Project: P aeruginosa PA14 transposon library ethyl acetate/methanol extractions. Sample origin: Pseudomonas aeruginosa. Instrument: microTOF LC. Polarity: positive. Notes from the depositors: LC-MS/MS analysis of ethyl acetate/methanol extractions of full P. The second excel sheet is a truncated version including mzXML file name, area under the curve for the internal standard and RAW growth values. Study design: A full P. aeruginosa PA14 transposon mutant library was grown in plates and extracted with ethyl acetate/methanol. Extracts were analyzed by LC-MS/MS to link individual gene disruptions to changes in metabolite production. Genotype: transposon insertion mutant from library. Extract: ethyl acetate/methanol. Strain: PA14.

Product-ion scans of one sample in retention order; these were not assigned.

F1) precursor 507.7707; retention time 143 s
- peak_mz 155.0879, abundance 17
- peak_mz 160.0742, abundance 13
- peak_mz 181.0982, abundance 22
- peak_mz 182.0854, abundance 13
- peak_mz 187.0863, abundance 14
- peak_mz 199.1098, abundance 16
- peak_mz 209.0907, abundance 16
- peak_mz 213.1256, abundance 14
- peak_mz 217.1141, abundance 100
- peak_mz 229.1570, abundance 22
- peak_mz 266.1202, abundance 27
- peak_mz 272.1370, abundance 21
- peak_mz 314.1708, abundance 35
- peak_mz 328.1731, abundance 14
- peak_mz 329.1803, abundance 15
- peak_mz 337.1850, abundance 13
- peak_mz 347.1614, abundance 13
- peak_mz 363.1774, abundance 39
- peak_mz 448.2532, abundance 13
- peak_mz 473.2273, abundance 15
- peak_mz 474.2104, abundance 27
- peak_mz 491.2356, abundance 24

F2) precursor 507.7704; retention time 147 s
- peak_mz 70.0651, abundance 14
- peak_mz 163.0884, abundance 14
- peak_mz 169.1288, abundance 15
- peak_mz 181.1008, abundance 36
- peak_mz 191.0832, abundance 14
- peak_mz 208.1081, abundance 32
- peak_mz 209.0964, abundance 22
- peak_mz 217.1181, abundance 100
- peak_mz 218.1184, abundance 23
- peak_mz 227.1227, abundance 23
- peak_mz 235.1204, abundance 26
- peak_mz 237.1201, abundance 27
- peak_mz 245.1194, abundance 14
- peak_mz 246.1341, abundance 15
- peak_mz 255.1131, abundance 15
- peak_mz 266.1245, abundance 30
- peak_mz 314.1709, abundance 44
- peak_mz 318.1532, abundance 16
- peak_mz 327.1559, abundance 21
- peak_mz 345.1648, abundance 29
- peak_mz 363.1815, abundance 51
- peak_mz 474.2057, abundance 17

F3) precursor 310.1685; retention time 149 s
- peak_mz 70.0640, abundance 43
- peak_mz 84.0822, abundance 9
- peak_mz 85.0788, abundance 6
- peak_mz 104.0527, abundance 8
- peak_mz 120.0824, abundance 24
- peak_mz 121.0890, abundance 8
- peak_mz 129.1010, abundance 6
- peak_mz 130.0875, abundance 18
- peak_mz 147.1135, abundance 35
- peak_mz 148.1156, abundance 7
- peak_mz 153.0992, abundance 9
- peak_mz 176.0847, abundance 5
- peak_mz 181.1026, abundance 13
- peak_mz 184.0733, abundance 6
- peak_mz 189.1583, abundance 6
- peak_mz 217.1353, abundance 38
- peak_mz 226.1544, abundance 45
- peak_mz 227.1632, abundance 10
- peak_mz 244.1647, abundance 100
- peak_mz 245.1695, abundance 26
- peak_mz 246.1640, abundance 7
- peak_mz 300.1719, abundance 19

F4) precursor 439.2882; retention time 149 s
- peak_mz 70.0644, abundance 22
- peak_mz 72.0779, abundance 7
- peak_mz 86.0930, abundance 13
- peak_mz 155.1531, abundance 8
- peak_mz 183.1475, abundance 100
- peak_mz 184.1451, abundance 16
- peak_mz 192.0447, abundance 7
- peak_mz 208.1080, abundance 9
- peak_mz 211.1429, abundance 98
- peak_mz 212.1433, abundance 14
- peak_mz 229.1524, abundance 61
- peak_mz 230.1549, abundance 15
- peak_mz 233.1086, abundance 10
- peak_mz 244.1330, abundance 9
- peak_mz 252.1402, abundance 6
- peak_mz 293.1368, abundance 6
- peak_mz 297.0788, abundance 6
- peak_mz 326.2111, abundance 53
- peak_mz 327.2064, abundance 9
- peak_mz 342.1542, abundance 7
- peak_mz 403.1722, abundance 7
- peak_mz 439.2874, abundance 12

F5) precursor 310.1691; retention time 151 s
- peak_mz 70.0642, abundance 42
- peak_mz 71.0642, abundance 5
- peak_mz 84.0792, abundance 23
- peak_mz 95.0620, abundance 5
- peak_mz 104.0520, abundance 24
- peak_mz 114.0132, abundance 5
- peak_mz 120.0813, abundance 33
- peak_mz 129.1039, abundance 5
- peak_mz 130.0835, abundance 10
- peak_mz 131.0930, abundance 6
- peak_mz 147.1121, abundance 53
- peak_mz 148.1130, abundance 5
- peak_mz 153.1035, abundance 6
- peak_mz 181.0956, abundance 8
- peak_mz 217.1344, abundance 47
- peak_mz 218.1298, abundance 9
- peak_mz 226.1555, abundance 12
- peak_mz 227.1380, abundance 13
- peak_mz 244.1640, abundance 100
- peak_mz 245.1617, abundance 17
- peak_mz 300.1666, abundance 18
- peak_mz 301.1746, abundance 5

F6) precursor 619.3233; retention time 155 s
- peak_mz 71.0696, abundance 10
- peak_mz 120.0799, abundance 19
- peak_mz 147.1191, abundance 15
- peak_mz 155.0817, abundance 8
- peak_mz 166.0798, abundance 8
- peak_mz 170.0559, abundance 8
- peak_mz 173.1117, abundance 11
- peak_mz 195.0848, abundance 11
- peak_mz 217.1402, abundance 15
- peak_mz 229.1101, abundance 10
- peak_mz 234.1339, abundance 10
- peak_mz 244.1643, abundance 100
- peak_mz 245.1579, abundance 29
- peak_mz 259.0699, abundance 8
- peak_mz 316.1876, abundance 8
- peak_mz 349.1342, abundance 8
- peak_mz 373.1761, abundance 8
- peak_mz 376.1714, abundance 20
- peak_mz 377.1673, abundance 16
- peak_mz 405.1587, abundance 8
- peak_mz 414.1377, abundance 9
- peak_mz 488.2668, abundance 11

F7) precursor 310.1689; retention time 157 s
- peak_mz 70.0652, abundance 18
- peak_mz 84.0794, abundance 10
- peak_mz 104.0484, abundance 18
- peak_mz 120.0817, abundance 42
- peak_mz 123.0893, abundance 7
- peak_mz 125.0702, abundance 8
- peak_mz 128.0676, abundance 13
- peak_mz 129.1027, abundance 11
- peak_mz 130.0839, abundance 10
- peak_mz 145.0495, abundance 7
- peak_mz 147.1128, abundance 30
- peak_mz 149.1155, abundance 7
- peak_mz 153.0944, abundance 7
- peak_mz 183.0803, abundance 7
- peak_mz 196.1207, abundance 7
- peak_mz 217.1292, abundance 23
- peak_mz 226.1541, abundance 21
- peak_mz 244.1667, abundance 100
- peak_mz 245.1503, abundance 11
- peak_mz 296.1569, abundance 7
- peak_mz 300.1730, abundance 20
- peak_mz 304.1631, abundance 8

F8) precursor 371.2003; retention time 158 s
- peak_mz 70.0631, abundance 10
- peak_mz 98.0559, abundance 14
- peak_mz 103.0537, abundance 14
- peak_mz 110.0715, abundance 15
- peak_mz 120.0761, abundance 17
- peak_mz 127.0836, abundance 13
- peak_mz 132.0803, abundance 11
- peak_mz 147.1219, abundance 12
- peak_mz 155.0823, abundance 100
- peak_mz 159.0760, abundance 10
- peak_mz 167.0768, abundance 13
- peak_mz 183.1492, abundance 30
- peak_mz 213.0880, abundance 23
- peak_mz 217.1344, abundance 34
- peak_mz 227.1163, abundance 10
- peak_mz 229.1380, abundance 16
- peak_mz 230.1170, abundance 19
- peak_mz 245.1210, abundance 12
- peak_mz 252.1363, abundance 35
- peak_mz 284.1397, abundance 11
- peak_mz 302.1526, abundance 33
- peak_mz 337.2264, abundance 26

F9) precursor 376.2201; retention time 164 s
- peak_mz 86.0872, abundance 7
- peak_mz 87.1014, abundance 8
- peak_mz 116.0679, abundance 8
- peak_mz 120.0804, abundance 20
- peak_mz 121.0730, abundance 10
- peak_mz 125.0703, abundance 9
- peak_mz 126.0560, abundance 8
- peak_mz 165.1300, abundance 8
- peak_mz 167.0851, abundance 8
- peak_mz 184.1515, abundance 7
- peak_mz 201.1363, abundance 8
- peak_mz 203.1453, abundance 7
- peak_mz 217.1303, abundance 12
- peak_mz 218.0448, abundance 8
- peak_mz 223.0808, abundance 9
- peak_mz 229.1509, abundance 100
- peak_mz 230.1591, abundance 18
- peak_mz 258.1579, abundance 7
- peak_mz 263.1283, abundance 9
- peak_mz 292.1342, abundance 8
- peak_mz 369.1364, abundance 9
- peak_mz 372.1798, abundance 7

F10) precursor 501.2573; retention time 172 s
- peak_mz 116.0712, abundance 10
- peak_mz 127.0856, abundance 12
- peak_mz 133.0564, abundance 11
- peak_mz 155.0782, abundance 14
- peak_mz 183.1506, abundance 30
- peak_mz 184.1546, abundance 10
- peak_mz 213.0904, abundance 30
- peak_mz 214.0908, abundance 11
- peak_mz 217.1352, abundance 33
- peak_mz 229.0921, abundance 11
- peak_mz 230.1151, abundance 100
- peak_mz 231.1106, abundance 20
- peak_mz 233.1243, abundance 25
- peak_mz 234.1341, abundance 18
- peak_mz 245.1319, abundance 20
- peak_mz 252.1367, abundance 20
- peak_mz 261.1237, abundance 26
- peak_mz 269.1672, abundance 11
- peak_mz 301.1928, abundance 11
- peak_mz 337.2208, abundance 32
- peak_mz 338.2256, abundance 12
- peak_mz 365.2217, abundance 12

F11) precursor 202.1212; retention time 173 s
- peak_mz 115.0503, abundance 4
- peak_mz 118.0574, abundance 4
- peak_mz 119.0637, abundance 5
- peak_mz 120.0418, abundance 10
- peak_mz 130.0638, abundance 9
- peak_mz 146.0647, abundance 4
- peak_mz 158.0581, abundance 11
- peak_mz 159.0687, abundance 100
- peak_mz 160.0760, abundance 29
- peak_mz 161.0786, abundance 5
- peak_mz 162.0729, abundance 4
- peak_mz 171.0716, abundance 3
- peak_mz 171.9816, abundance 5
- peak_mz 175.0571, abundance 9
- peak_mz 184.0735, abundance 5
- peak_mz 185.1131, abundance 4
- peak_mz 187.0953, abundance 4
- peak_mz 200.0681, abundance 3
- peak_mz 202.1214, abundance 70

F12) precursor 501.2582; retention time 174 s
- peak_mz 70.0632, abundance 15
- peak_mz 120.0806, abundance 22
- peak_mz 133.0618, abundance 9
- peak_mz 136.0755, abundance 17
- peak_mz 155.0779, abundance 24
- peak_mz 183.1465, abundance 26
- peak_mz 204.1390, abundance 8
- peak_mz 213.0874, abundance 39
- peak_mz 217.1297, abundance 16
- peak_mz 230.1130, abundance 100
- peak_mz 231.1210, abundance 23
- peak_mz 233.1277, abundance 19
- peak_mz 240.1684, abundance 19
- peak_mz 245.1239, abundance 12
- peak_mz 252.1333, abundance 22
- peak_mz 261.1161, abundance 10
- peak_mz 269.1635, abundance 10
- peak_mz 302.1503, abundance 8
- peak_mz 337.2189, abundance 33
- peak_mz 365.2172, abundance 15
- peak_mz 399.2008, abundance 8
- peak_mz 476.2617, abundance 9
